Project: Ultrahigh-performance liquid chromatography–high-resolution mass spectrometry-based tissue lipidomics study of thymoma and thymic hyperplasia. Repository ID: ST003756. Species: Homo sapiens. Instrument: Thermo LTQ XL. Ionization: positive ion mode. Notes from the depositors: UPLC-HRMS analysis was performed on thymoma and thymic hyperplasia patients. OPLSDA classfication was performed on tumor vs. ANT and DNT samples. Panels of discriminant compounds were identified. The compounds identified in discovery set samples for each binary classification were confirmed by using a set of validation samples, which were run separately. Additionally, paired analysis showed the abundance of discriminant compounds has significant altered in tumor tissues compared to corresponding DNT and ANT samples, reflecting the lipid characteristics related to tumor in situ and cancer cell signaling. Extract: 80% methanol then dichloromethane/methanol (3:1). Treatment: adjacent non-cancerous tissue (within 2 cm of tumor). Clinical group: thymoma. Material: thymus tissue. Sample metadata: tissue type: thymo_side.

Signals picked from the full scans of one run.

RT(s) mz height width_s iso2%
410 768.587 3.7e3 13 -
410 728.262 3.4e3 11 37
411 804.547 7.3e3 13 -
411 782.627 6.4e3 12 -
411 783.602 6.4e3 13 -
411 198.667 3.7e3 10 -
412 729.588 3.0e4 12 -
412 195.644 3.8e3 13 -
413 790.534 2.1e4 13 13
413 554.548 1.4e4 10 -
413 592.563 6.5e3 12 -
413 898.534 5.5e3 14 -
414 416.371 3.8e3 6 -
415 196.787 6.7e3 17 -
415 782.500 4.6e3 14 -
417 145.169 7.2e4 15 -
418 924.266 9.2e3 11 -
418 952.297 6.2e3 11 59
419 196.154 5.0e3 12 -
421 811.591 6.0e3 13 -
423 132.101 7.2e4 8 -
424 113.107 6.5e4 52 -
425 145.169 6.9e4 25 -
427 634.538 5.7e3 18 -
428 196.783 8.7e3 11 -
428 606.506 4.6e3 20 -
429 759.513 7.8e3 16 -
429 198.666 5.1e3 8 -
430 758.521 2.3e4 12 14
430 758.396 6.4e3 14 -
430 758.779 5.6e3 13 -
430 758.353 5.4e3 4 -
430 758.368 4.6e3 10 -
431 780.548 3.5e4 21 -
431 834.597 3.5e4 14 13
431 759.625 1.0e4 12 -
431 942.521 6.3e3 13 -
431 778.043 4.9e3 4 -
431 759.709 4.8e3 9 -
431 758.231 4.7e3 9 -
431 914.527 4.5e3 11 -
431 760.615 4.4e3 4 -
431 759.697 4.2e3 9 -
431 758.330 3.7e3 11 -
431 198.662 3.4e3 17 -
432 273.493 6.5e3 13 -
432 758.337 5.5e3 10 -
432 758.876 5.4e3 6 -
432 758.261 5.0e3 9 -
432 189.770 4.8e3 10 -
432 793.550 4.4e3 19 -
432 758.218 3.7e3 14 -
432 758.913 3.4e3 11 -
434 874.534 2.1e4 12 -
434 759.537 1.8e4 14 -
434 836.539 1.6e4 19 -
434 189.644 1.2e4 14 -
434 564.532 1.2e4 10 -
434 759.497 7.6e3 10 -
434 759.657 7.3e3 4 -
434 796.521 5.4e3 11 -
434 758.282 4.0e3 7 -
434 429.225 3.9e3 46 -
434 761.005 3.9e3 7 -
434 758.851 3.9e3 5 -
434 758.272 3.7e3 11 -
435 758.541 7.3e4 10 12
435 759.611 2.1e4 13 -
435 758.622 1.7e4 18 -
435 758.499 1.6e4 14 24
435 758.470 1.5e4 10 14
435 758.415 1.1e4 8 -
435 759.472 7.8e3 10 -
435 198.670 6.9e3 17 -
435 846.539 6.9e3 11 -
435 189.895 5.7e3 14 -
435 794.667 4.3e3 40 -
435 769.556 4.1e3 10 -
435 758.861 3.9e3 10 -
435 1008.514 3.9e3 15 -
435 758.303 3.9e3 11 -
435 759.736 3.8e3 8 -
435 965.752 3.5e3 46 -
435 596.166 3.3e3 13 -
436 758.608 4.4e4 9 23
436 196.786 9.7e3 13 -
436 759.649 6.7e3 9 -
436 228.149 6.2e3 23 -
436 745.628 5.1e3 13 -
436 758.844 4.0e3 11 -
436 759.763 3.3e3 7 -
437 700.570 4.2e4 10 -
437 758.487 1.0e4 18 -
437 218.138 4.2e3 25 -
437 759.689 3.6e3 12 -
438 758.464 9.5e3 14 22
438 743.530 3.4e3 15 -
439 758.640 1.5e4 13 -
439 837.543 8.8e3 17 -
439 900.550 3.5e3 13 -
440 758.523 1.7e4 5 -
440 198.667 6.5e3 7 -
440 690.504 6.1e3 14 -
440 785.542 3.3e3 8 -
441 785.612 5.2e3 15 -
441 658.538 3.7e3 10 -
442 784.550 1.1e4 11 -
442 784.624 8.2e3 12 -
442 784.631 4.7e3 10 -
442 682.361 3.7e3 79 -
443 196.789 7.9e3 13 -
443 806.564 5.5e3 21 -
443 784.516 3.8e3 8 -
445 429.404 6.8e4 140 3
445 792.586 1.0e4 15 12
445 775.551 3.5e3 15 -
446 758.627 4.5e3 6 -
447 540.533 1.7e4 13 -
447 819.606 4.5e3 14 -
448 632.523 6.5e4 9 5
448 198.671 4.6e3 16 -
448 331.339 4.0e3 26 -
449 196.791 6.2e3 5 -
450 145.169 7.4e4 11 -
450 798.597 1.4e4 13 -
450 818.602 8.6e3 14 -
452 150.112 5.3e3 11 -
453 113.107 6.4e4 5 -
453 799.600 6.4e3 14 -
454 524.501 1.0e4 10 -
454 932.619 5.0e3 14 -
456 494.564 1.3e4 12 -
456 100.511 4.9e3 8 -
457 103.111 2.2e4 230 -
457 144.101 1.2e4 71 -
457 198.674 4.0e3 15 -
457 173.201 3.5e3 36 -
457 824.611 3.3e3 16 -
458 572.486 1.2e4 60 -
459 143.154 1.3e4 28 -
460 792.550 9.1e3 11 -
460 196.784 6.4e3 8 -
460 784.614 5.5e3 19 -
460 748.524 4.0e3 20 -
461 151.061 4.3e3 15 -
462 717.588 6.1e4 12 7
463 784.620 6.0e3 9 -
463 784.545 5.8e3 8 -
463 784.556 5.4e3 14 -
464 196.785 6.1e3 13 -
464 638.605 5.9e3 12 -
464 766.571 3.8e3 17 -
465 654.208 3.4e3 12 -
465 785.613 3.3e3 10 -
467 784.546 5.3e3 7 -
468 710.569 2.1e4 11 10
468 661.640 6.0e3 51 -
468 158.117 3.9e3 71 -
468 762.525 3.9e3 19 -
468 131.117 3.4e3 103 -
469 682.538 1.4e4 11 -
469 600.497 7.2e3 10 -
470 746.567 3.5e4 14 9
470 205.085 5.2e3 38 -
471 150.112 7.3e3 27 -
472 240.180 7.9e3 25 -
472 196.781 5.3e3 5 -
472 692.556 4.8e3 15 -
472 880.586 4.4e3 13 -
472 634.621 3.4e3 25 -
473 796.581 2.4e4 12 11
473 812.540 2.2e4 21 -
474 141.113 1.2e4 63 -
474 294.981 6.3e3 38 -
474 768.572 5.0e3 8 -
476 774.598 2.2e4 15 13
476 610.224 7.4e3 13 -
476 610.120 3.6e3 17 -
477 610.162 2.3e4 14 38
477 568.579 1.8e4 9 -
477 568.545 1.4e4 14 -
477 611.202 1.2e4 15 -
477 614.192 5.7e3 14 -
477 610.239 5.7e3 14 -
477 198.675 4.7e3 9 -
477 740.541 3.7e3 15 -
477 610.072 3.4e3 7 -
478 196.787 8.2e3 9 -
478 750.540 6.5e3 16 -
478 611.133 5.2e3 7 -
479 611.157 1.1e4 10 -
479 569.555 8.3e3 9 -
479 800.611 4.7e3 15 -
479 152.797 3.6e3 12 -
480 196.784 7.0e3 7 -
480 611.134 5.7e3 6 -
480 198.671 5.3e3 16 -
480 152.548 5.0e3 14 -
481 610.166 1.3e4 9 -
481 568.610 5.3e3 12 -
481 568.526 5.2e3 11 -
481 610.267 3.7e3 8 -
482 616.180 3.5e3 11 -
484 464.371 3.9e3 39 -
485 794.677 3.4e3 15 -
486 102.125 5.1e3 5 -
486 584.522 4.7e3 16 -
487 756.552 5.9e4 12 -
488 502.290 8.9e3 13 -
488 836.613 8.8e3 18 -
489 198.672 4.6e3 19 -
490 766.535 3.0e4 12 6
490 782.567 2.0e4 14 -
491 113.107 6.9e4 39 -
492 660.637 1.7e4 55 -
492 789.544 1.1e4 28 -
492 742.570 4.5e3 16 -
494 196.788 5.7e3 7 -
495 600.517 4.6e3 16 -
497 115.122 5.1e4 134 -
497 324.216 2.9e4 62 -
497 522.595 9.7e3 50 -
497 718.571 5.3e3 33 -
498 788.541 2.7e4 27 -
498 724.525 1.3e4 13 -
498 834.216 5.1e3 13 -
498 522.522 4.6e3 12 -
498 835.216 4.3e3 12 -
500 792.550 9.0e3 14 -
502 820.618 4.5e3 25 -
502 604.579 4.1e3 13 -
504 768.551 1.8e4 15 -
504 268.300 8.2e3 14 -
504 708.446 5.5e3 15 -
505 837.617 6.4e3 18 -
505 161.070 3.5e3 50 -
506 384.934 7.9e3 92 -
506 708.435 4.7e3 7 -
506 708.419 4.3e3 17 -
506 773.535 4.2e3 20 -
506 708.582 3.9e3 18 -
506 311.330 3.9e3 10 -
506 708.592 3.7e3 18 -
506 316.963 3.4e3 62 -
507 754.535 9.8e3 14 -
507 708.472 9.3e3 16 -
507 708.563 9.0e3 9 -
507 708.455 8.4e3 9 -
507 807.613 6.4e3 18 -
507 708.572 4.8e3 9 -
508 764.571 2.5e4 15 16
508 685.433 8.5e3 11 -
508 906.604 6.6e3 10 -
508 681.502 5.7e3 9 -
508 152.331 5.1e3 8 -
508 735.527 4.2e3 10 -
509 123.055 4.3e4 148 -
509 709.539 1.0e4 14 -
509 196.781 9.0e3 8 -
509 709.484 8.7e3 12 -
509 775.551 5.3e3 12 -
509 152.442 5.0e3 6 -
509 198.670 4.9e3 16 -
509 794.681 4.1e3 18 -
510 582.507 2.1e4 11 -
510 836.614 1.3e4 14 -
510 680.462 1.0e4 10 -
510 731.488 7.7e3 14 -
510 680.508 5.7e3 14 -
510 721.503 3.7e3 15 -
510 158.117 3.5e3 21 -
511 732.551 3.8e4 11 -
511 734.524 7.6e3 12 -
511 659.542 7.6e3 14 -
511 777.567 6.0e3 16 -
511 273.493 5.4e3 21 -
511 495.233 4.7e3 9 -
511 752.534 4.5e3 16 -
511 808.616 4.4e3 16 -
512 478.291 8.0e3 10 -
512 708.466 4.9e3 10 -
514 610.538 2.4e4 13 7
514 686.569 1.6e4 14 11
514 551.297 7.5e3 16 -
514 607.374 6.3e3 15 -
514 708.572 5.4e3 10 -
514 708.457 5.3e3 5 -
515 658.539 1.8e4 14 -
516 708.548 8.2e3 17 -
516 196.783 6.5e3 5 -
517 113.107 7.0e4 25 -
518 712.584 7.1e3 10 -
518 719.603 5.5e3 12 -
518 551.301 5.2e3 19 -
520 684.553 5.3e3 14 -
523 726.542 1.3e4 12 -
523 611.606 5.8e3 10 -
523 980.774 3.3e3 42 -
524 608.523 6.9e4 21 -
524 638.560 4.5e3 15 -
525 538.496 3.6e3 10 -
526 520.507 2.3e4 12 -
526 1076.026 5.5e3 9 -
526 174.127 3.7e3 42 -
526 198.679 3.4e3 7 -
527 735.538 1.6e4 17 -
527 752.555 1.1e4 16 -
527 700.526 7.9e3 11 -
528 734.601 4.4e4 16 -
528 760.560 9.7e3 4 -
528 815.559 9.1e3 23 -
528 734.395 6.2e3 5 -
528 734.831 4.1e3 12 -
529 734.652 1.3e4 14 -
529 734.471 1.1e4 11 -
529 734.492 1.1e4 11 -
529 734.413 6.4e3 13 -
529 560.499 5.5e3 15 -
529 736.605 4.2e3 10 -
529 822.540 4.1e3 12 -
529 1077.029 4.1e3 7 -
529 734.354 3.9e3 12 -
530 756.549 2.6e4 13 -
530 850.535 1.6e4 13 -
530 735.637 6.8e3 9 -
530 735.444 5.1e3 12 -
530 640.621 4.3e3 15 -
530 734.823 4.3e3 11 -
530 734.807 4.0e3 14 -
530 736.613 3.9e3 10 -
531 183.645 1.2e4 17 -
531 798.597 8.7e3 14 -
531 198.671 7.9e3 16 -
531 918.522 5.7e3 8 -
531 183.895 5.3e3 17 -
531 735.668 4.9e3 11 -
531 734.793 4.9e3 10 -
531 520.493 4.5e3 10 -
531 984.515 4.2e3 9 -
531 735.464 3.6e3 8 -
532 735.515 7.5e3 17 -
532 146.165 6.1e3 5 -
533 735.606 1.7e4 13 -
533 734.502 1.6e4 17 -
533 757.552 1.2e4 13 -
533 801.566 6.0e3 12 -
533 730.538 4.4e3 15 -
533 734.801 4.1e3 11 -
533 610.529 3.9e3 20 -
534 814.555 1.6e4 28 -
534 734.680 1.1e4 11 -
534 283.741 1.0e4 36 -
534 734.461 8.7e3 17 -
534 734.451 7.8e3 17 -
534 738.578 7.2e3 16 -
534 734.712 6.8e3 14 -
534 890.527 4.9e3 13 -
534 838.555 4.6e3 25 -
534 818.566 3.9e3 18 -
534 985.518 3.5e3 13 -
535 734.519 1.9e4 17 -
535 734.694 5.5e3 18 -
535 734.778 4.3e3 9 -
535 759.068 4.2e3 11 -
535 965.877 3.9e3 19 -
536 768.550 4.5e4 17 12
536 734.510 1.7e4 17 -
536 196.785 1.3e4 8 -
536 760.681 1.2e4 17 -
536 760.698 9.3e3 19 -
536 734.685 8.1e3 14 -
536 735.629 8.1e3 11 -
536 761.480 4.1e3 7 -
537 760.548 4.9e4 13 -
537 760.613 4.6e4 19 -
537 760.560 4.0e4 20 -
537 760.517 2.1e4 20 -
537 429.280 5.1e3 20 -
537 731.640 4.6e3 14 -
537 760.318 3.9e3 10 -
537 734.372 3.5e3 14 -
538 760.533 2.9e4 14 11
538 760.639 2.5e4 16 -
538 760.501 1.3e4 15 -
538 760.439 6.8e3 16 -
538 848.555 5.6e3 18 -
538 186.854 4.4e3 14 -
539 782.564 3.3e4 19 -
539 760.382 5.0e3 12 -
539 810.506 4.3e3 16 -
539 119.089 4.1e3 44 -
539 760.359 3.8e3 8 -
539 734.336 3.3e3 15 -
540 190.148 1.4e4 19 -
540 196.787 1.2e4 8 -
540 273.493 8.6e3 13 -
540 762.568 6.3e3 16 -
540 916.542 5.8e3 13 -
540 760.817 5.7e3 15 -
540 794.681 5.6e3 24 -
